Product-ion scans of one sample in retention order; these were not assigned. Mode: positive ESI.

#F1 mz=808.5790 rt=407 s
[808.5714:100.0]  [749.5834:1.8]  [749.5197:5.4]  [749.4808:2.6]  [721.4794:14.5]  [721.4531:8.0]  [625.5287:4.6]  [625.5139:1.0]  [625.4948:1.6]  [603.5219:0.6]

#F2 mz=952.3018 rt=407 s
[952.7698:6.2]  [952.6239:3.1]  [952.5426:10.8]  [952.4723:4.6]  [952.4357:12.4]  [952.3894:17.0]  [952.3231:85.0]  [952.2692:100.0]  [952.2361:6.2]  [952.2242:18.6]  [952.1644:6.2]

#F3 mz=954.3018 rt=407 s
[954.2894:100.0]  [923.4224:7.0]

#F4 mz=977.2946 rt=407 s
[977.2980:100.0]  [699.4833:15.3]

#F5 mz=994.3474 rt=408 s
[994.3522:100.0]  [959.2825:92.6]  [959.2452:40.6]  [874.3821:12.9]  [821.0566:25.1]  [445.1069:13.8]  [429.1080:13.6]  [371.1039:28.1]  [367.1206:4.2]  [355.0640:8.2]  [281.0455:14.7]  [237.0871:10.1]  [215.1265:6.4]  [88.1126:8.2]

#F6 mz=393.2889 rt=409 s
[393.2934:100.0]  [281.1728:8.3]  [280.1683:4.1]  [279.1669:3.1]  [262.1534:8.0]  [169.0396:11.1]  [168.0350:11.9]  [167.0344:15.2]  [151.0274:25.9]  [150.0255:45.2]  [149.0232:51.1]  [114.1302:2.0]  [72.0893:0.5]  [71.0881:6.1]  [57.0719:0.9]

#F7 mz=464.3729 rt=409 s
[464.3670:100.0]  [447.3410:14.7]  [382.3999:13.6]  [149.0222:5.6]  [74.0973:88.9]

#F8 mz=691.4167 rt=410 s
[691.4166:35.9]  [413.2649:100.0]  [301.1411:31.5]

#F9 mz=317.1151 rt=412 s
[317.1149:100.0]  [300.2607:2.8]  [300.1872:0.8]  [299.1866:1.6]  [282.2394:1.6]  [282.2015:3.1]  [258.2602:0.8]  [258.2506:2.3]  [257.1438:3.0]  [256.9792:4.5]  [256.9632:16.5]  [203.1073:2.0]  [162.1293:2.4]  [135.1170:2.2]  [128.9579:7.0]  [98.9757:1.4]  [88.1145:3.1]  [59.0644:2.5]

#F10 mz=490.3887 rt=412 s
[490.3824:100.0]  [473.2904:4.0]  [455.3806:9.8]  [430.2417:3.8]  [318.0963:6.5]  [143.0147:3.3]  [111.0511:1.0]  [100.1118:28.2]

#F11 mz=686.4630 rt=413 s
[686.4710:16.2]  [669.4503:1.4]  [537.4816:3.2]  [523.4734:3.7]  [523.4564:2.1]  [441.3275:1.1]  [441.3037:2.0]  [413.2822:1.8]  [408.3060:6.1]  [391.2827:100.0]  [355.0720:2.5]  [296.1862:2.0]  [281.0480:1.1]  [279.1588:38.1]  [261.1496:3.5]  [205.0864:8.1]  [167.0348:6.5]  [149.0220:28.4]  [113.1339:1.6]

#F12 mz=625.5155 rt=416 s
[625.5125:100.0]  [608.3895:24.8]  [608.3664:2.1]  [496.2652:5.6]  [301.1479:5.8]  [59.0614:14.5]

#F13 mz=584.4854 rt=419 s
[567.4713:45.5]  [567.4218:4.5]  [549.4855:11.1]  [549.4515:100.0]  [527.3871:10.2]  [524.3577:7.2]  [507.3538:4.3]  [503.5127:7.1]  [493.3846:19.7]  [465.4222:4.1]  [465.3857:9.5]  [453.3837:5.4]  [447.3766:4.0]  [297.1782:4.4]  [283.2224:4.3]  [279.1671:5.3]  [251.1702:4.0]  [223.0956:18.6]  [195.1041:4.9]  [167.1048:6.5]  [139.0407:4.7]  [57.0703:5.4]

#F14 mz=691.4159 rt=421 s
[691.4169:35.4]  [413.2646:100.0]  [301.1412:26.9]

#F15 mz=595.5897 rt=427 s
[595.5844:100.0]  [578.5410:8.2]  [578.5176:9.3]  [577.5657:3.3]  [577.5433:9.1]  [577.5082:3.7]  [517.5004:3.5]  [317.1178:6.6]  [317.1014:2.5]  [264.2729:12.3]  [263.2435:3.5]  [59.0651:4.3]  [59.0590:1.4]

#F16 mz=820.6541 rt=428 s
[820.6500:26.8]  [762.5983:100.0]  [184.0718:10.1]

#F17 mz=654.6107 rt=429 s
[654.6011:49.7]  [553.5242:37.2]  [552.5317:63.6]  [535.5334:83.7]  [535.4958:12.7]  [534.5250:100.0]  [338.2361:7.6]  [265.2713:13.1]  [264.2851:8.9]  [264.2727:41.8]  [103.1321:8.4]  [103.0883:18.6]  [102.1279:18.6]

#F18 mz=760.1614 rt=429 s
[371.1033:100.0]  [355.0720:11.7]  [355.0542:15.6]  [184.0744:16.9]

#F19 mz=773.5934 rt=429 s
[773.5909:20.7]  [771.1636:2.7]  [763.5962:8.0]  [762.5970:100.0]  [725.5397:3.5]  [725.4885:11.2]  [579.5371:9.7]  [184.0726:19.0]

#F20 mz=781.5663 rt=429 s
[781.5777:100.0]  [646.4368:1.4]  [580.5369:2.7]  [492.3640:3.7]  [492.3394:16.1]  [492.3178:4.9]  [230.2497:3.4]

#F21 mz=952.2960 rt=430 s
[952.3081:100.0]  [860.7412:5.5]  [860.7098:10.2]  [677.0612:3.0]  [676.5377:36.4]  [676.5090:4.1]  [541.4131:7.4]  [492.3315:18.1]

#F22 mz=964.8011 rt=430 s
[964.7956:53.5]  [574.5162:100.0]  [572.6805:1.1]  [413.2647:16.8]

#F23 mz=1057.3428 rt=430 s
[1057.3314:100.0]  [800.5352:6.5]  [784.5652:4.3]  [782.0825:6.4]  [782.0411:8.5]  [781.5765:93.2]  [579.5307:7.3]  [492.3473:11.0]  [492.3181:6.8]  [74.1003:1.3]

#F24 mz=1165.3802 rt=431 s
[1165.3785:96.5]  [1161.7101:1.2]  [1088.4579:1.2]  [785.5904:3.0]  [784.6370:3.0]  [784.5801:100.0]  [725.5125:10.0]  [725.4901:4.3]  [612.5942:3.5]  [558.5209:2.5]

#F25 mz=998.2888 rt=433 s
[998.2867:100.0]  [995.0969:1.1]  [963.2514:21.4]  [947.2204:1.4]  [741.1957:1.2]  [725.1615:1.3]  [593.1562:1.0]  [577.1262:0.7]  [519.1389:4.3]  [503.1073:12.5]  [445.1198:20.8]  [429.0882:22.5]  [415.0361:1.8]  [371.1011:30.5]  [355.0699:26.2]  [341.0179:9.5]  [297.0815:2.2]  [281.0504:9.2]  [266.9985:3.3]  [223.0626:2.0]  [221.0837:1.5]  [207.0316:0.9]

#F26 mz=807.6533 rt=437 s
[807.6566:100.0]  [720.5527:76.4]  [720.5015:3.3]  [718.2499:2.0]  [682.2962:1.9]  [580.5341:1.0]  [579.5330:97.6]  [327.2760:1.3]  [88.1158:3.8]

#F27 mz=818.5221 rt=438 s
[818.5182:46.7]  [758.5017:100.0]  [741.1921:1.6]  [715.4966:2.0]  [715.4576:13.4]  [506.2397:1.9]  [488.2452:3.5]  [445.2036:5.9]  [432.2170:2.1]  [355.0754:1.1]  [327.2952:1.2]  [161.9603:1.4]

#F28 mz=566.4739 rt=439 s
[566.4769:36.5]  [549.4883:5.2]  [549.4461:51.0]  [548.5331:5.4]  [531.4527:13.5]  [505.4871:3.0]  [505.4653:7.9]  [505.4390:4.0]  [474.4090:2.9]  [474.3905:2.9]  [465.3954:100.0]  [264.2736:2.9]  [217.1546:2.6]  [213.1188:3.2]  [204.1058:3.8]  [195.0989:23.0]  [167.1123:1.7]  [167.1003:2.6]  [162.0974:2.8]  [149.0936:2.0]  [85.0696:1.6]  [57.0754:2.8]

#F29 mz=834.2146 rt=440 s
[834.2219:100.0]  [831.5484:1.1]  [519.1279:0.7]  [503.1030:0.9]  [447.0972:2.2]  [445.1212:14.0]  [429.0893:9.5]  [371.1031:26.6]  [355.0701:20.9]  [341.0201:5.6]  [299.0680:0.6]  [297.0809:2.3]  [281.0518:5.3]  [266.9971:2.6]  [223.0641:2.8]  [207.0293:0.8]

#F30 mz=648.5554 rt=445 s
[648.5511:100.0]  [631.3522:6.2]  [564.5223:6.1]  [546.4928:4.3]  [465.3886:0.8]  [437.4114:10.6]  [437.3863:6.1]  [437.3696:2.3]  [185.1193:1.5]  [167.1052:5.1]

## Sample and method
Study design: Lipidomics of HuH-7_Lok liver cells with stable overexpression of NAFLD-associated genes (TM6SF2 wild type and E167K variant) or antisense knockdown, grown in delipidated serum medium and loaded with oleic acid. The design compares variant and wild-type overexpression with vector controls, and knockdown with scrambled controls.
Run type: standard
Material: lipid standards
Method: positive mode QTOF
Title: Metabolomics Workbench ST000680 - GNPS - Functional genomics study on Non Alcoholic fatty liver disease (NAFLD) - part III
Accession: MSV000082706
